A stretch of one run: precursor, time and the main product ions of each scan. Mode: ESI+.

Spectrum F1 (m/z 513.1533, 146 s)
over 15%: 157.0868,185.0740,215.0763,295.0429
up to 15%: 110.0381,169.0839,185.1103,197.0697,199.0501,213.0611,213.0986,216.0786,225.0587,227.0362,230.0466,243.0635,253.0444,254.0768,299.0839,312.0641,329.0840,358.0912

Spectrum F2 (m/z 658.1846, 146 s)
over 15%: 129.0286,183.0599,185.1104,189.0676,201.0266,213.0980,228.0667,229.0513,258.0327,270.1010,313.1314,316.0937,329.0848,341.1176,357.0726,358.0748,428.1212,442.1361,456.1110,470.1240,569.1593,658.1819

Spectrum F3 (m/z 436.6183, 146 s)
over 15%: 112.0536,115.0524,117.0318,143.0761,145.0180,203.0430,229.0876,231.0297,269.0453,359.0972,368.1209,385.1427,387.0849
up to 15%: 140.0302,157.0623,171.0625,230.0889,251.0403,255.0713,286.0658,343.0715,370.0636

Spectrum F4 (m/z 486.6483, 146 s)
over 15%: 155.0725,183.0589,200.0805,228.0667,231.0292,259.0172,261.0678
up to 15%: 132.0631,141.0601,148.0175,167.0332,187.0528,195.0191,199.1218,201.0679,201.0812,213.0249,215.0751,229.0529,231.1031,241.0113,243.0616

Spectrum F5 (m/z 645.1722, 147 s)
over 15%: 173.0771,185.0380,201.0638,272.0807,302.0826
up to 15%: 129.0634,141.0609,157.0496,169.0465,185.1100,199.0498,202.0672,205.0574,213.0963,242.0792,254.0737,273.0836,279.0891,284.0784,303.0858,343.0967,373.0975

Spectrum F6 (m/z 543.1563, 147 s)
over 15%: 110.0484,195.0472,279.0767,280.0789,336.1334,439.0667
up to 15%: 143.0876,171.0769,182.0427,237.0850,265.0736,286.0803,302.0352,306.0574,318.1261,324.0626,337.1355,393.1434,440.0690,482.0983,510.0893,522.1588

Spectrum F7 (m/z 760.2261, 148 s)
over 15%: 101.0497,159.0428,286.0798,287.0757,288.0773,357.1031,397.0901,400.1361,474.1572,572.1474,643.1709,760.2266
up to 15%: 131.0541,197.0879,200.0607,214.1104,396.1048,414.1120,457.1443,554.1412,602.1887,644.1728

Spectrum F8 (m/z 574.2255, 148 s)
over 15%: 199.1395,201.0821,227.1285,229.0711,231.0496,326.1762,348.1043
up to 15%: 120.0404,185.1262,200.1418,202.0849,213.0432,213.1160,228.1311,230.0732,232.0533,249.0566,330.0976,331.1004,342.1306,455.1927,574.2257

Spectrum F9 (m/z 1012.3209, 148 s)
over 15%: 543.1648,544.1676,1012.3192
up to 15%: 204.0435,252.0820,266.0948,270.0878,367.1218,424.1299,434.1498,446.1317,452.1564,470.1623,525.1556,545.1689,549.1878,567.1968,614.1839,812.2458,813.2465,836.2767,837.2789

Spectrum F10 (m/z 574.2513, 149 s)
over 15%: 199.1481,201.0907,227.1385,229.0811,231.0598
up to 15%: 102.0379,120.0458,169.0692,185.1344,200.1503,202.0928,213.0518,213.1246,228.1410,230.0835,232.0624,249.0672,326.1913,330.1118,342.1470,348.1193,455.2124

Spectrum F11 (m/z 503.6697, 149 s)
over 15%: 112.0681,117.0465,120.0608,145.0366,159.0505,171.0481,172.0435,173.1006,199.0744,201.0902,221.0920,227.0662,229.0806,231.0725,259.0627,287.1030,304.1271,344.1255,384.1245,405.1577,483.1771,500.2010

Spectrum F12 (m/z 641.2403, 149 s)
over 15%: 245.0733,341.1262,342.1102,343.1128,441.1609
up to 15%: 129.0805,141.0789,155.0558,169.0694,183.1193,199.1471,200.0693,201.0545,216.0618,218.0775,227.1375,246.0748,273.0740,325.0979,344.1228,413.1354,454.1916

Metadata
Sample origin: Homo sapiens
Instrument: maXis
Preparation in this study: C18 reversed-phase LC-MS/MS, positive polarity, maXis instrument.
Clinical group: inflammatory bowel disease
Material: stool
Method: C18 LC-MS/MS, positive mode, maXis
Title: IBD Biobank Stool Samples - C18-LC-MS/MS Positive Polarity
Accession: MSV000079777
